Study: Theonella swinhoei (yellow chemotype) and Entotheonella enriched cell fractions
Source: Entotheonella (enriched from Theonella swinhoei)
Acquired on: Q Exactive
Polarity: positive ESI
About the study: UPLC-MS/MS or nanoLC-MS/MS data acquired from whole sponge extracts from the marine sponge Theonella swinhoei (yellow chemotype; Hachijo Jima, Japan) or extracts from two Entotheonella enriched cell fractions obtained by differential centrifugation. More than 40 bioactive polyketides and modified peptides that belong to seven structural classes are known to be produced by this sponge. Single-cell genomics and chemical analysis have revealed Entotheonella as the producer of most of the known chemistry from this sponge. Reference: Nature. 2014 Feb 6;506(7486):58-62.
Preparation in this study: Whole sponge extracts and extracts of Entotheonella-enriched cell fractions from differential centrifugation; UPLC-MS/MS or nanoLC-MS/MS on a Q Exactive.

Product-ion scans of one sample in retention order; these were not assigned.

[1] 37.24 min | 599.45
```text
1. 175.1332=3
2. 256.2632=6
3. 282.2789=3
4. 318.2404=15
5. 319.2464=3
6. 320.2558=100
7. 321.2604=3
8. 599.4495=36
```

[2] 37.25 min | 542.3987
```text
1. 151.0155=19
2. 157.1223=37
3. 169.0260=18
4. 175.1328=100
5. 185.0626=6
6. 205.1219=14
7. 227.2005=41
8. 233.1744=30
9. 256.2645=39
10. 257.2661=14
```

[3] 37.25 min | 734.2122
```text
1. 157.1224=18
2. 175.1329=47
3. 233.1746=24
4. 353.2659=30
5. 403.2815=100
6. 404.2849=32
7. 405.2952=23
8. 455.3995=10
9. 621.4183=11
10. 679.4597=12
```

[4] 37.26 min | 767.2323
```text
1. 171.1380=36
2. 175.1330=83
3. 227.2005=45
4. 233.1747=32
5. 309.2785=100
6. 310.2819=21
7. 313.2733=18
8. 353.2659=16
9. 437.1928=22
10. 748.6285=12
```

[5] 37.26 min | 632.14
```text
1. 149.0234=4
2. 175.1327=6
3. 247.2414=3
4. 282.2789=7
5. 283.2826=4
6. 302.2450=18
7. 303.2482=4
8. 304.2607=28
9. 313.2740=5
10. 353.2658=100
```

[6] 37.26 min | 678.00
```text
1. 171.1379=11
2. 175.1330=7
3. 227.2004=15
4. 239.2368=30
5. 257.2472=8
6. 309.2785=7
7. 313.2734=100
8. 314.2769=20
9. 362.3031=7
10. 484.1711=10
```

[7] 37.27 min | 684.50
```text
1. 157.1221=3
2. 175.1329=4
3. 304.2609=2
4. 320.2549=6
5. 353.2657=100
6. 354.2692=26
7. 355.2707=3
8. 403.2809=22
9. 404.2844=7
10. 457.2616=5
```

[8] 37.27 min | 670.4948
```text
1. 149.0232=14
2. 157.1226=15
3. 175.1328=34
4. 227.2003=24
5. 233.1746=15
6. 283.2628=100
7. 284.2662=22
8. 299.0604=7
9. 313.2732=7
10. 429.2329=8
```

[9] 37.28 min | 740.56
```text
1. 157.1223=39
2. 171.1379=38
3. 175.1329=100
4. 227.2003=41
5. 233.1750=34
6. 299.0629=12
7. 309.2785=25
8. 447.2921=12
9. 563.3731=14
10. 679.4614=12
```

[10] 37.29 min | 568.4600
```text
1. 123.1170=17
2. 157.0860=5
3. 175.1329=10
4. 227.2005=6
5. 282.2787=6
6. 311.2938=28
7. 312.2973=7
8. 368.3519=100
9. 369.3552=26
10. 568.4557=6
```

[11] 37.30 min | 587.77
```text
1. 149.0234=7
2. 175.1328=4
3. 256.2632=73
4. 257.2668=16
5. 304.2607=100
6. 305.2642=29
7. 306.2671=4
8. 307.2245=7
9. 308.2919=2
```

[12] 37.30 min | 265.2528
```text
1. 57.0707=31
2. 67.0550=47
3. 69.0706=58
4. 81.0705=83
5. 83.0862=65
6. 95.0861=100
7. 97.1017=49
8. 109.1016=58
9. 121.1015=35
10. 135.1169=36
```

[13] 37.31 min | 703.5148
```text
1. 157.1223=46
2. 175.1330=100
3. 233.1747=29
4. 282.2787=17
5. 299.0615=19
6. 313.2733=35
7. 457.2623=22
8. 511.2178=26
9. 679.4574=17
10. 701.4847=32
```

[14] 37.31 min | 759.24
```text
1. 157.1224=36
2. 175.1330=100
3. 233.1747=45
4. 283.2624=27
5. 313.2735=32
6. 447.2927=31
7. 563.3762=29
8. 621.4183=35
9. 679.4603=35
10. 737.5033=36
```

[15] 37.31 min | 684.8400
```text
1. 157.1223=3
2. 175.1328=6
3. 195.0841=4
4. 320.2553=6
5. 353.2659=100
6. 354.2695=27
7. 355.2720=4
8. 403.2815=24
9. 404.2855=7
10. 457.2648=4
```

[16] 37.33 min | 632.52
```text
1. 149.0233=5
2. 175.1331=6
3. 233.1748=2
4. 282.2788=2
5. 302.2450=15
6. 303.2492=3
7. 304.2607=29
8. 353.2659=100
```

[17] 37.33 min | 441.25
```text
1. 95.0861=4
2. 323.1664=11
3. 335.1899=5
4. 341.1771=15
5. 352.1890=9
6. 353.2082=6
7. 354.2087=100
8. 355.2116=23
9. 382.2036=22
10. 383.2066=6
```

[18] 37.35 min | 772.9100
```text
1. 175.1330=100
2. 233.1748=48
3. 353.2659=20
4. 389.2507=14
5. 447.2938=20
6. 505.3351=20
7. 563.3761=19
8. 621.4185=22
9. 679.4603=20
10. 737.5021=27
```

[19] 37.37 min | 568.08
```text
1. 123.1171=16
2. 157.1222=6
3. 175.1330=13
4. 248.2455=6
5. 282.2787=7
6. 283.2854=7
7. 311.2943=26
8. 312.2974=6
9. 368.3521=100
10. 369.3555=28
```

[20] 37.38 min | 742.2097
```text
1. 157.1224=38
2. 159.1379=10
3. 171.1377=32
4. 175.1329=100
5. 227.2009=45
6. 228.2032=8
7. 233.1745=29
8. 299.0604=11
9. 309.2790=28
10. 359.0274=7
```

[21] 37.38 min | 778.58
```text
1. 175.1329=100
2. 233.1744=50
3. 313.2737=17
4. 389.2501=19
5. 447.2922=32
6. 505.3340=32
7. 563.3757=31
8. 621.4185=35
9. 679.4602=36
10. 737.5015=40
```

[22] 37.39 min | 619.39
```text
1. 135.0806=14
2. 157.1224=6
3. 175.1330=13
4. 233.1741=6
5. 239.1066=100
6. 240.1099=18
7. 281.1534=13
8. 295.1692=17
9. 320.2556=12
10. 339.2871=7
```

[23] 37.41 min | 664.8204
```text
1. 175.1330=26
2. 282.2789=17
3. 313.2733=15
4. 352.1910=18
5. 353.2101=13
6. 354.2089=100
7. 355.2117=24
8. 359.0285=18
9. 592.4388=44
10. 593.4401=20
```

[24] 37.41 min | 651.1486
```text
1. 157.1223=12
2. 171.1380=62
3. 175.1329=26
4. 227.2005=81
5. 239.1066=13
6. 283.2629=100
7. 309.2786=34
8. 320.2558=60
9. 341.1774=12
10. 371.2175=15
```

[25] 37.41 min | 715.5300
```text
1. 157.1225=24
2. 175.1329=60
3. 227.2003=32
4. 233.1745=29
5. 283.2629=100
6. 310.1588=49
7. 311.1652=23
8. 313.2733=67
9. 329.1771=69
10. 347.1877=27
```

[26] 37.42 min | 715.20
```text
1. 157.1223=25
2. 175.1329=61
3. 227.2003=27
4. 233.1744=28
5. 283.2628=100
6. 284.2660=22
7. 310.1587=47
8. 311.1639=20
9. 313.2733=60
10. 329.1773=54
```

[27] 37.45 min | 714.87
```text
1. 175.1330=62
2. 227.2006=31
3. 233.1746=27
4. 283.2628=75
5. 310.1587=52
6. 311.1641=31
7. 313.2735=100
8. 314.2769=25
9. 329.1773=94
10. 347.1880=34
```

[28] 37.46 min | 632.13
```text
1. 149.0232=6
2. 157.1219=3
3. 175.1331=7
4. 265.2517=4
5. 282.2792=8
6. 283.2817=4
7. 302.2452=19
8. 304.2608=35
9. 313.2735=5
10. 353.2659=100
```

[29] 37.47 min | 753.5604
```text
1. 157.1223=36
2. 175.1329=100
3. 233.1746=54
4. 389.2511=15
5. 447.2930=21
6. 505.3346=20
7. 563.3769=19
8. 621.4180=19
9. 679.4594=22
10. 737.5023=23
```

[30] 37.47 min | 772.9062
```text
1. 175.1329=100
2. 233.1747=46
3. 353.2664=23
4. 447.2926=23
5. 505.3336=26
6. 563.3773=31
7. 589.3902=12
8. 621.4167=27
9. 679.4608=29
10. 737.5004=32
```
